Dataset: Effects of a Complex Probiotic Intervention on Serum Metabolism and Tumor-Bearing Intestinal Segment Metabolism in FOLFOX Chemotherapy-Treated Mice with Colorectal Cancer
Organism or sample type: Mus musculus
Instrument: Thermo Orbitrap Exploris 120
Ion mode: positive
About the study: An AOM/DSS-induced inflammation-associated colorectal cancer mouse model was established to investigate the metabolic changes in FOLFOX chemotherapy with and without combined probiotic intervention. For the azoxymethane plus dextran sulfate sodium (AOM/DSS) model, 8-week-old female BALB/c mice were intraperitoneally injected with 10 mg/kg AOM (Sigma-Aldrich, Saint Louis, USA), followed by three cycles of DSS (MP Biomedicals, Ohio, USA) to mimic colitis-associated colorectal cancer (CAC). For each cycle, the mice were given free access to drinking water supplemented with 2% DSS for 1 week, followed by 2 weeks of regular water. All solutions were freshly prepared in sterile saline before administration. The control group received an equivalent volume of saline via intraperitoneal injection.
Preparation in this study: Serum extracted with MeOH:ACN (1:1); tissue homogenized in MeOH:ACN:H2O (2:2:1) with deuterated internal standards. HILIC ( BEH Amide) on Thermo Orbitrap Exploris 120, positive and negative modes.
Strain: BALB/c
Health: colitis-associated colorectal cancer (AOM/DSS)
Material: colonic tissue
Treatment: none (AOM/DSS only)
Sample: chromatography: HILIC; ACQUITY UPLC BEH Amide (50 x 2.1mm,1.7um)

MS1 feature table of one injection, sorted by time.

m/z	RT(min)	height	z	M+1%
772.525	1.31	2.7e5	1	48
570.457	1.31	2.4e5	1	31
540.446	1.31	2.3e5	-	-
331.030	1.31	2.3e5	-	-
764.522	1.31	2.2e5	-	-
792.551	1.31	2.0e5	-	-
558.318	1.31	1.9e5	-	-
220.096	1.31	1.7e5	-	-
766.536	1.31	1.6e5	-	-
160.024	1.31	1.5e5	-	-
704.556	1.31	1.5e5	-	-
798.540	1.31	1.5e5	-	-
832.582	1.31	1.5e5	-	-
482.421	1.33	1.6e6	1	39
241.129	1.33	1.0e6	1	11
554.287	1.33	4.6e5	1	34
466.389	1.33	3.7e5	1	34
770.563	1.33	1.7e5	-	-
371.167	1.33	1.6e5	-	-
170.092	1.34	2.3e5	-	-
377.230	1.34	1.9e5	-	-
337.237	1.34	1.7e5	-	-
776.557	1.35	1.7e5	-	-
400.305	1.35	1.5e5	-	-
652.337	1.36	2.3e6	1	38
516.298	1.36	1.5e6	1	33
302.088	1.36	1.3e6	-	-
561.356	1.36	1.2e6	1	31
480.277	1.36	1.1e6	1	26
498.288	1.36	8.0e5	1	27
240.232	1.36	6.2e5	-	-
576.237	1.36	5.5e5	1	28
674.319	1.36	4.7e5	1	40
560.262	1.36	3.8e5	-	-
352.165	1.36	3.6e5	-	-
583.341	1.36	2.9e5	-	-
592.211	1.36	2.4e5	-	-
280.127	1.36	2.3e5	-	-
381.251	1.36	1.8e5	-	-
690.292	1.36	1.8e5	-	-
365.277	1.36	1.6e5	-	-
538.281	1.37	1.6e6	1	31
258.144	1.37	1.6e6	1	11
554.254	1.37	1.4e6	1	32
139.050	1.37	1.2e6	-	-
530.287	1.37	7.1e5	1	25
388.243	1.37	3.0e5	-	-
121.039	1.37	2.9e5	-	-
599.313	1.37	2.4e5	1	37
718.538	1.37	1.7e5	-	-
480.404	1.38	1.3e6	1	30
464.373	1.38	2.4e5	-	-
227.139	1.38	2.0e5	-	-
193.144	1.38	1.7e5	-	-
476.373	1.39	2.8e6	1	34
456.405	1.39	2.2e6	1	33
140.118	1.39	5.1e5	-	-
330.111	1.39	3.7e5	-	-
531.312	1.39	2.3e5	-	-
440.373	1.40	9.2e5	1	29
472.342	1.40	9.2e5	1	30
478.389	1.40	8.3e5	1	33
87.055	1.40	3.9e5	-	-
296.100	1.40	3.4e5	-	-
74.098	1.40	3.3e5	-	-
162.058	1.40	1.9e5	-	-
297.126	1.41	6.9e5	1	16
179.081	1.41	1.9e5	-	-
231.076	1.41	1.8e5	-	-
257.124	1.43	5.8e5	-	-
253.093	1.43	2.5e5	-	-
362.121	1.43	1.9e5	-	-
337.085	1.43	1.9e5	-	-
226.082	1.44	2.0e6	1	8
291.049	1.44	9.0e5	1	11
275.075	1.44	5.3e5	-	-
438.358	1.44	4.7e5	1	30
248.064	1.44	3.9e5	-	-
264.038	1.44	3.7e5	-	-
353.232	1.45	8.1e5	1	21
442.389	1.45	5.4e5	1	29
474.358	1.45	3.9e5	1	30
416.300	1.45	3.0e5	1	24
317.189	1.45	2.9e5	-	-
333.177	1.45	1.9e5	-	-
756.552	1.46	3.6e5	-	-
128.143	1.47	7.5e5	-	-
289.150	1.47	5.2e5	-	-
74.060	1.47	4.6e5	-	-
178.071	1.47	4.3e5	-	-
311.132	1.47	2.8e5	-	-
327.106	1.47	2.8e5	-	-
369.116	1.47	2.3e5	-	-
303.092	1.47	2.2e5	-	-
496.376	1.47	1.7e5	-	-
306.964	1.48	9.7e5	-	-
290.991	1.48	5.5e5	-	-
494.360	1.48	5.3e5	1	29
220.044	1.48	4.2e5	-	-
334.100	1.48	4.0e5	-	-
322.938	1.48	3.8e5	-	-
156.040	1.48	3.8e5	-	-
112.896	1.48	3.7e5	-	-
236.018	1.48	3.2e5	-	-
303.166	1.48	3.1e5	-	-
341.122	1.48	3.1e5	-	-
314.066	1.48	2.8e5	-	-
325.148	1.48	2.4e5	-	-
470.325	1.48	2.2e5	-	-
353.143	1.48	2.2e5	-	-
331.161	1.48	1.9e5	-	-
330.040	1.48	1.8e5	-	-
622.407	1.48	1.6e5	-	-
264.053	1.49	8.7e5	1	10
269.009	1.49	5.4e5	-	-
385.378	1.49	4.9e5	1	29
96.922	1.49	4.8e5	-	-
284.982	1.49	2.8e5	-	-
203.015	1.49	1.6e5	-	-
105.066	1.50	2.2e5	-	-
166.072	1.51	1.8e6	-	-
113.046	1.51	3.6e5	-	-
80.948	1.51	3.4e5	-	-
126.102	1.51	2.6e5	-	-
757.555	1.51	1.9e5	-	-
75.055	1.51	1.7e5	-	-
83.060	1.53	2.5e6	-	-
136.062	1.53	9.5e5	-	-
446.326	1.53	6.1e5	1	32
99.055	1.53	4.3e5	-	-
148.039	1.53	2.5e5	-	-
395.241	1.53	2.0e5	-	-
365.134	1.53	2.0e5	-	-
131.081	1.53	1.9e5	-	-
97.039	1.53	1.9e5	-	-
538.350	1.53	1.6e5	-	-
464.315	1.53	1.5e5	-	-
164.057	1.54	5.7e5	-	-
123.940	1.54	4.0e5	-	-
88.076	1.54	3.5e5	-	-
139.914	1.54	3.3e5	-	-
480.346	1.54	1.9e5	-	-
265.154	1.55	2.3e6	1	15
468.344	1.55	5.5e5	1	26
410.325	1.55	2.4e5	-	-
133.072	1.56	2.9e6	-	-
141.999	1.56	2.9e6	-	-
171.028	1.56	1.2e6	-	-
412.342	1.56	1.2e6	1	29
478.329	1.56	6.0e5	1	25
271.092	1.56	6.0e5	-	-
90.066	1.56	3.9e5	-	-
126.066	1.56	2.8e5	-	-
421.246	1.56	2.6e5	-	-
376.189	1.56	2.5e5	-	-
480.277	1.56	2.3e5	-	-
554.254	1.56	1.7e5	-	-
263.142	1.57	2.1e6	1	13
201.937	1.57	7.0e5	-	-
185.963	1.57	5.9e5	-	-
123.988	1.57	4.6e5	-	-
143.995	1.57	4.3e5	-	-
217.910	1.57	3.5e5	-	-
141.102	1.57	1.7e5	-	-
422.326	1.58	1.5e6	1	28
90.185	1.58	6.4e5	-	-
318.181	1.58	6.3e5	-	-
85.029	1.58	2.5e5	-	-
720.553	1.58	2.4e5	-	-
436.282	1.58	1.9e5	-	-
707.541	1.58	1.7e5	-	-
807.635	1.59	8.4e5	1	58
90.297	1.59	7.2e5	-	-
219.076	1.59	4.1e5	-	-
196.083	1.59	2.7e5	-	-
186.112	1.59	2.3e5	-	-
98.975	1.59	2.3e5	-	-
734.621	1.59	1.8e5	-	-
835.665	1.60	2.7e6	1	49
851.638	1.60	1.6e6	1	52
357.347	1.60	9.6e5	1	28
225.090	1.60	7.7e5	-	-
90.521	1.60	5.3e5	-	-
736.575	1.60	4.0e5	-	-
118.086	1.60	3.0e5	-	-
244.129	1.60	2.1e5	-	-
482.403	1.60	2.0e5	-	-
594.376	1.60	1.9e5	-	-
849.624	1.61	2.1e6	1	51
90.186	1.61	1.7e6	-	-
799.668	1.61	1.3e6	1	46
452.313	1.61	9.8e5	1	23
97.076	1.61	5.7e5	-	-
831.634	1.61	5.2e5	1	61
182.048	1.61	4.9e5	-	-
312.130	1.61	3.9e5	-	-
847.608	1.61	3.6e5	1	58
70.065	1.61	3.0e5	-	-
89.962	1.61	2.2e5	-	-
821.648	1.61	1.7e5	-	-
